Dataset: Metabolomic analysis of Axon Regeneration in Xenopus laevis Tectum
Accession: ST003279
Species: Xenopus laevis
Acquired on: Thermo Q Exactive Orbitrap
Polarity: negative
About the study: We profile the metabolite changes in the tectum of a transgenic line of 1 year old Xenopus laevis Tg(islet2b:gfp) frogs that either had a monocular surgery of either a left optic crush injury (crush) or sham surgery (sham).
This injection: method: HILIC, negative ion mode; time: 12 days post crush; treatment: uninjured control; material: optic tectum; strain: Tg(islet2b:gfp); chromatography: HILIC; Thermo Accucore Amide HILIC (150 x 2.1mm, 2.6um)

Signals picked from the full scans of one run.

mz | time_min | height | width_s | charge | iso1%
298.0967 | 12.15 | 4.4e4 | 6 | 1 | 14
110.9989 | 12.15 | 3.4e4 | 6 | - | -
421.2272 | 12.15 | 3.3e4 | 20 | 1 | 27
153.9913 | 12.15 | 3.3e4 | 5 | - | -
180.8780 | 12.15 | 3.0e4 | 6 | - | -
344.9794 | 12.15 | 3.0e4 | 22 | - | -
284.0811 | 12.15 | 2.8e4 | 6 | - | -
250.1118 | 12.15 | 2.8e4 | 6 | 1 | 16
270.0655 | 12.15 | 2.7e4 | 5 | 1 | 11
118.0036 | 12.15 | 2.4e4 | 6 | - | -
438.2436 | 12.15 | 2.2e4 | 5 | 1 | 25
594.3227 | 12.15 | 2.2e4 | 6 | 1 | 34
179.8412 | 12.15 | 2.0e4 | 5 | - | -
294.9825 | 12.15 | 1.8e4 | 21 | - | -
218.8169 | 12.15 | 1.8e4 | 5 | - | -
518.0749 | 12.15 | 1.6e4 | 6 | - | -
68.9945 | 12.15 | 1.6e4 | 9 | - | -
265.1482 | 12.15 | 1.6e4 | 21 | - | -
121.0033 | 12.15 | 1.5e4 | 6 | - | -
220.8141 | 12.15 | 1.4e4 | 7 | - | -
484.2645 | 12.15 | 1.3e4 | 6 | 1 | 24
300.0316 | 12.15 | 1.2e4 | 5 | - | -
325.1846 | 12.15 | 1.2e4 | 20 | - | -
368.0843 | 12.15 | 1.2e4 | 6 | - | -
498.2804 | 12.15 | 1.2e4 | 7 | - | -
176.8167 | 12.15 | 1.1e4 | 5 | - | -
298.9433 | 12.15 | 1.1e4 | 5 | - | -
312.9732 | 12.15 | 1.1e4 | 7 | - | -
243.7552 | 12.15 | 1.0e4 | 5 | - | -
199.7997 | 12.15 | 9.8e3 | 6 | - | -
486.0688 | 12.15 | 9.4e3 | 6 | - | -
789.3920 | 12.15 | 9.1e3 | 6 | - | -
409.1920 | 12.15 | 8.8e3 | 8 | - | -
236.0807 | 12.15 | 8.4e3 | 7 | - | -
209.0614 | 12.15 | 8.2e3 | 7 | - | -
105.0182 | 12.21 | 1.4e5 | 4 | 1 | 3
80.9736 | 12.21 | 9.2e4 | 5 | - | -
148.9517 | 12.21 | 5.1e4 | 4 | - | -
92.9269 | 12.21 | 1.2e4 | 9 | - | -
94.9894 | 12.21 | 1.1e4 | 6 | - | -
